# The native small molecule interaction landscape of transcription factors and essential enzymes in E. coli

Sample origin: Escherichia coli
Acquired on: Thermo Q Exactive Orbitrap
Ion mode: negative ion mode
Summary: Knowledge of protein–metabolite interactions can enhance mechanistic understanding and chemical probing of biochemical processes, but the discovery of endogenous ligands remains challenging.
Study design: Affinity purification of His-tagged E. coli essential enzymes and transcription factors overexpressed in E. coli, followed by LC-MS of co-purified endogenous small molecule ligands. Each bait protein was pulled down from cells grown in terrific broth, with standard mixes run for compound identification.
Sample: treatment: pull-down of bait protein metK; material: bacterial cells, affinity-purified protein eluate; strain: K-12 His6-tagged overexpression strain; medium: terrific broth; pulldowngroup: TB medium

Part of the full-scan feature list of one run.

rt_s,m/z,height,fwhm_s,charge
67,1226.592,1.3e5,8,-
67,992.686,1.2e5,6,-
67,785.777,1.2e5,7,-
67,568.832,1.2e5,14,-
67,1160.628,1.2e5,7,-
67,196.966,1.2e5,13,-
68,612.796,7.6e6,15,1
68,824.724,5.5e6,12,1
68,718.760,4.2e6,12,1
68,930.688,3.6e6,12,1
68,665.778,2.9e6,12,1
68,685.773,2.4e6,12,1
68,632.792,2.4e6,10,1
68,652.788,2.3e6,14,1
68,559.813,2.1e6,13,1
68,738.756,1.9e6,9,1
68,1036.652,1.6e6,12,1
68,166.956,1.6e6,23,-
68,402.883,1.6e6,18,-
68,771.742,1.5e6,10,1
68,758.752,1.4e6,12,1
68,844.720,1.1e6,10,1
68,908.705,1.1e6,12,1
68,1014.669,1.1e6,10,1
68,802.741,9.3e5,12,1
68,897.702,8.5e5,10,1
68,970.679,7.2e5,12,1
68,950.684,6.7e5,9,1
68,983.670,6.2e5,10,1
68,1003.666,5.9e5,10,1
68,1116.637,5.3e5,13,-
68,376.906,5.2e5,16,-
68,484.849,4.8e5,21,-
68,860.045,4.8e5,8,-
68,666.279,4.7e5,10,1
68,752.753,4.4e5,10,-
68,838.055,4.2e5,8,-
68,754.081,4.1e5,9,-
68,873.377,3.9e5,9,-
68,1089.633,3.8e5,8,1
68,1056.648,3.8e5,10,-
68,396.861,3.6e5,20,-
68,686.275,3.6e5,12,2
68,661.770,3.5e5,13,-
68,895.367,3.5e5,9,-
68,767.411,3.5e5,9,-
68,739.257,2.9e5,12,2
68,825.225,2.9e5,9,-
68,772.243,2.8e5,10,-
68,966.009,2.7e5,12,-
68,858.717,2.5e5,8,-
68,944.018,2.5e5,8,-
68,898.203,2.4e5,9,2
68,873.705,2.3e5,8,-
68,1162.613,2.3e5,8,-
68,878.207,2.3e5,10,2
68,789.736,2.2e5,10,-
68,522.863,2.2e5,10,-
68,780.763,2.2e5,7,-
68,853.703,2.1e5,13,-
68,866.714,2.1e5,12,-
68,749.761,2.0e5,12,-
68,813.732,2.0e5,9,-
68,626.809,1.8e5,8,-
68,1288.573,1.7e5,10,-
68,833.743,1.7e5,8,-
68,302.931,1.6e5,9,-
68,917.697,1.6e5,8,-
68,979.669,1.6e5,13,-
68,931.191,1.5e5,9,-
68,931.358,1.5e5,7,-
68,1049.984,1.3e5,8,-
68,951.186,1.2e5,12,2
68,825.058,1.2e5,8,3
68,803.067,1.2e5,10,-
68,642.778,1.2e5,9,-
68,542.808,1.2e5,22,-
68,811.730,1.2e5,10,-
68,790.073,1.2e5,7,-
69,400.867,1.8e7,16,1
69,228.931,1.5e7,25,1
69,334.896,1.5e7,19,1
69,268.924,8.8e6,22,1
69,440.860,6.5e6,18,1
69,367.881,6.1e6,16,1
69,294.903,5.1e6,21,1
69,506.831,4.6e6,18,1
69,546.824,4.5e6,16,1
69,122.966,4.4e6,26,-
69,347.885,4.4e6,16,1
69,184.967,1.8e6,33,-
69,312.914,1.6e6,20,-
69,140.977,1.6e6,30,-
69,791.738,1.5e6,9,1
69,468.854,1.2e6,16,-
69,480.852,1.2e6,18,-
69,579.809,1.0e6,12,1
69,453.849,8.2e5,15,-
69,526.827,6.6e5,10,-
69,314.899,5.9e5,14,-
